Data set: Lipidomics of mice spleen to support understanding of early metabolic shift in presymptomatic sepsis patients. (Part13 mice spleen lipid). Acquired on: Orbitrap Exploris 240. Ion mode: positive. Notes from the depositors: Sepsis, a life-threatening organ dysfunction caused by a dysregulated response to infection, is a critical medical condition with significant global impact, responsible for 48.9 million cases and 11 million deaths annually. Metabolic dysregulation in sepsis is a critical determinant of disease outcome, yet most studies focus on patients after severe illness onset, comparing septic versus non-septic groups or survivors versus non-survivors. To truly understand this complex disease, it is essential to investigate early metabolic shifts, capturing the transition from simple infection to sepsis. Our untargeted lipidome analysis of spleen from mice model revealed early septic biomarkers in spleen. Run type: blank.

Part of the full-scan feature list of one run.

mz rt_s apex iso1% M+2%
983.297 840 2.0e6 69 64
822.222 840 1.4e6 38 -
1285.274 840 1.2e6 100 88
1447.257 840 1.1e6 - -
1284.272 840 9.2e5 - -
874.288 840 7.3e5 - -
1308.295 840 6.8e5 97 86
1250.224 840 6.1e5 - -
1430.240 840 5.6e5 - -
698.256 840 3.5e5 - -
668.619 840 3.3e5 - -
716.438 840 2.5e5 - -
1322.323 840 1.6e6 - -
1251.224 840 7.8e5 - -
1415.223 840 6.2e5 - -
610.184 840 3.9e5 - -
1429.240 840 3.7e5 - -
1160.364 840 3.5e5 - -
496.421 840 3.3e5 - -
744.242 841 8.8e5 62 59
1158.365 841 4.8e5 - -
1344.242 841 2.7e5 134 -
925.273 841 2.1e5 - -
966.317 842 7.6e5 77 77
1067.645 842 7.2e5 66 -
1177.037 842 5.6e5 - -
572.437 842 2.3e5 - -
344.228 842 2.3e5 - -
1080.235 842 1.7e6 103 64
1140.733 842 1.5e6 68 42
1202.226 842 1.5e6 116 -
1199.138 842 1.3e6 66 46
1079.237 842 1.2e6 - -
1095.216 842 1.2e6 - -
1136.345 842 5.1e5 - -
949.200 842 4.3e5 - -
876.266 842 4.0e5 68 65
1185.161 842 4.0e5 - -
1247.286 842 3.9e5 - -
283.175 842 3.2e5 - -
1217.238 842 3.1e5 - -
1193.239 842 3.1e5 - -
1246.283 842 3.1e5 - -
463.131 842 3.0e5 - -
1096.218 843 1.4e6 95 67
1117.336 843 1.3e6 99 61
685.436 843 1.3e6 - -
1197.139 843 1.1e6 103 -
1161.182 843 9.3e5 79 50
1159.183 843 7.9e5 100 -
701.409 843 6.4e5 - -
1039.250 843 5.3e5 104 -
950.200 843 4.8e5 85 -
1370.365 843 3.3e5 - -
372.102 843 3.0e5 - -
710.517 843 2.8e5 - -
666.688 844 1.0e6 55 -
593.598 844 1.0e6 45 -
1041.253 844 5.9e5 - -
1481.242 844 3.5e5 - -
468.390 844 3.3e5 - -
1282.379 844 6.9e5 - -
1228.298 844 6.6e5 - -
1023.289 844 4.7e5 - -
614.484 844 2.5e5 - -
1132.275 844 2.5e5 110 -
615.581 844 2.3e5 - -
999.290 845 1.2e6 - -
1446.378 845 2.9e5 62 -
963.251 845 2.7e5 74 -
584.473 846 1.8e5 - -
760.665 846 1.6e5 - -
1334.222 846 4.0e5 - -
777.234 846 2.9e5 - -
624.631 846 2.7e5 - -
848.515 846 2.5e5 - -
936.567 846 2.3e5 - -
1190.312 847 1.9e6 118 107
1252.225 847 1.6e6 59 40
1251.224 847 1.3e6 - -
1137.172 847 1.1e6 99 88
723.532 847 7.3e5 - -
1101.217 847 6.8e5 59 65
1100.215 847 5.1e5 - -
1140.216 847 4.9e5 - -
1011.253 847 4.9e5 89 -
1155.183 847 3.8e5 - -
624.236 847 3.4e5 - -
1157.270 847 3.0e5 - -
686.202 847 2.3e5 - -
1313.301 847 2.2e5 - -
1428.238 847 2.1e5 - -
1262.356 848 1.3e6 119 107
982.253 848 1.0e6 88 77
1250.225 848 1.0e6 - -
1143.267 848 8.5e5 - -
1142.264 848 6.3e5 - -
1117.365 848 5.6e5 - -
684.204 848 3.9e5 - -
1307.291 848 3.8e5 - -
